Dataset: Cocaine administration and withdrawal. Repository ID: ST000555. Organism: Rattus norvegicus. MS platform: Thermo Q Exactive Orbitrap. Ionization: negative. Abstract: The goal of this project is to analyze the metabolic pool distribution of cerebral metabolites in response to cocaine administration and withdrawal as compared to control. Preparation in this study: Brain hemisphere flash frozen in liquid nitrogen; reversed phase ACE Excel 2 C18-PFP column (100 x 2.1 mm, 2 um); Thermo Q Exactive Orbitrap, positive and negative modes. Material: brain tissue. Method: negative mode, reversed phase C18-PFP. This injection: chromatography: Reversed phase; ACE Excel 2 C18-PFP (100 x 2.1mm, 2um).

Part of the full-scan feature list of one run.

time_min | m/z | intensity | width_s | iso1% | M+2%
1.99 | 719.6 | 6.8e3 | 2 | 64 | -
1.99 | 653.1 | 6.0e3 | 2 | - | -
1.99 | 905.4 | 5.3e3 | 3 | 87 | -
2.00 | 533.1 | 1.8e4 | 2 | - | -
2.00 | 300.2 | 7.4e3 | 3 | - | -
2.00 | 278.1 | 7.4e3 | 2 | - | -
2.00 | 822.9 | 7.4e3 | 3 | - | -
2.00 | 488.2 | 6.7e3 | 2 | - | -
2.00 | 555.3 | 6.2e3 | 4 | - | -
2.00 | 350.1 | 5.3e3 | 3 | - | -
2.00 | 775.5 | 1.2e4 | 2 | - | -
2.00 | 729.1 | 6.3e3 | 5 | - | -
2.00 | 842.3 | 6.2e3 | 6 | - | -
2.01 | 680.3 | 1.7e4 | 4 | 45 | -
2.01 | 410.2 | 7.2e3 | 2 | - | -
2.02 | 194.1 | 1.9e4 | 2 | 21 | -
2.02 | 477.2 | 5.3e3 | 3 | - | -
2.03 | 592.1 | 1.8e4 | 3 | 28 | -
2.03 | 251.1 | 1.7e4 | 2 | - | -
2.03 | 725.2 | 6.1e3 | 4 | - | -
2.03 | 528.2 | 5.8e3 | 2 | - | -
2.04 | 590.3 | 1.7e4 | 2 | 56 | -
2.04 | 199.1 | 1.1e4 | 2 | - | -
2.04 | 331.1 | 5.3e3 | 2 | - | -
2.04 | 313.1 | 3.0e4 | 2 | - | -
2.04 | 475.1 | 5.8e3 | 3 | - | -
2.05 | 178.1 | 1.4e4 | 2 | - | -
2.05 | 438.0 | 8.5e3 | 3 | - | -
2.05 | 311.1 | 7.4e3 | 1 | - | -
2.05 | 312.2 | 5.6e3 | 2 | - | -
2.05 | 215.2 | 5.3e3 | 2 | - | -
2.06 | 810.2 | 2.3e4 | 2 | 37 | 20
2.06 | 425.1 | 9.0e3 | 3 | 29 | -
2.06 | 406.3 | 8.5e3 | 2 | 44 | -
2.06 | 383.2 | 5.4e3 | 5 | - | -
2.07 | 257.4 | 1.7e4 | 2 | - | -
2.07 | 728.5 | 1.6e4 | 2 | 31 | -
2.07 | 411.2 | 1.5e4 | 2 | - | -
2.07 | 430.2 | 1.4e4 | 2 | - | -
2.07 | 179.1 | 1.0e4 | 2 | 22 | -
2.07 | 494.0 | 9.8e3 | 2 | 37 | -
2.07 | 135.0 | 8.9e3 | 3 | - | -
2.07 | 930.0 | 7.8e3 | 2 | - | -
2.07 | 493.2 | 6.9e3 | 3 | - | -
2.07 | 540.2 | 1.5e4 | 2 | 33 | 23
2.07 | 692.1 | 1.5e4 | 2 | 42 | -
2.08 | 429.2 | 6.5e3 | 2 | - | -
2.09 | 680.3 | 2.3e4 | 2 | 31 | -
2.09 | 182.1 | 2.2e4 | 2 | - | -
2.09 | 549.2 | 2.1e4 | 2 | 37 | 17
2.09 | 138.1 | 8.6e3 | 2 | - | -
2.09 | 315.1 | 8.0e3 | 3 | - | -
2.10 | 766.1 | 2.2e4 | 2 | 32 | 18
2.10 | 455.3 | 1.1e4 | 2 | 32 | -
2.10 | 129.0 | 1.0e4 | 2 | - | -
2.11 | 395.2 | 1.8e4 | 2 | - | -
2.11 | 267.2 | 1.3e4 | 3 | - | -
2.11 | 420.3 | 1.1e4 | 2 | 27 | -
2.11 | 434.1 | 8.9e3 | 2 | - | -
2.11 | 722.2 | 7.2e3 | 3 | 40 | -
2.11 | 446.3 | 7.1e3 | 2 | 26 | -
2.11 | 488.1 | 6.2e3 | 3 | - | -
2.11 | 221.1 | 1.2e4 | 3 | 19 | -
2.11 | 220.2 | 6.6e3 | 2 | - | -
2.11 | 201.2 | 5.3e3 | 7 | - | -
2.12 | 864.0 | 2.3e4 | 3 | 62 | -
2.12 | 236.1 | 2.1e4 | 2 | 18 | -
2.12 | 363.1 | 1.9e4 | 2 | 26 | -
2.12 | 164.1 | 1.1e4 | 3 | - | -
2.12 | 677.3 | 9.6e3 | 3 | 53 | -
2.12 | 728.0 | 8.2e3 | 3 | - | -
2.13 | 376.8 | 2.4e4 | 2 | - | -
2.13 | 260.1 | 2.2e4 | 2 | 13 | -
2.13 | 675.2 | 1.9e4 | 3 | - | -
2.13 | 537.0 | 1.4e4 | 3 | - | -
2.13 | 539.1 | 1.2e4 | 2 | - | -
2.13 | 424.1 | 7.8e3 | 3 | - | -
2.13 | 886.1 | 7.4e3 | 2 | - | -
2.13 | 212.0 | 1.9e4 | 2 | 25 | 23
2.13 | 348.1 | 8.4e3 | 3 | - | -
2.13 | 615.0 | 7.8e3 | 3 | - | -
2.13 | 863.4 | 7.7e3 | 4 | - | -
2.13 | 765.0 | 5.4e3 | 3 | - | -
2.14 | 288.2 | 2.8e4 | 3 | 16 | 8
2.14 | 544.9 | 2.6e4 | 2 | 38 | -
2.14 | 576.2 | 2.2e4 | 4 | - | -
2.14 | 845.0 | 1.3e4 | 3 | - | -
2.14 | 707.0 | 7.3e3 | 6 | - | -
2.14 | 759.2 | 6.6e3 | 3 | - | -
2.14 | 617.1 | 6.4e3 | 2 | - | -
2.15 | 874.9 | 3.5e4 | 2 | 46 | -
2.15 | 735.2 | 2.4e4 | 2 | 41 | -
2.15 | 682.4 | 1.9e4 | 3 | - | -
2.15 | 378.2 | 1.6e4 | 2 | - | -
2.15 | 737.3 | 1.2e4 | 3 | - | -
2.16 | 773.0 | 3.3e4 | 3 | - | -
2.16 | 587.3 | 1.2e4 | 2 | - | -
2.16 | 945.9 | 9.4e3 | 3 | - | -
2.16 | 744.1 | 8.0e3 | 1 | - | -
2.16 | 758.6 | 7.1e3 | 4 | - | -
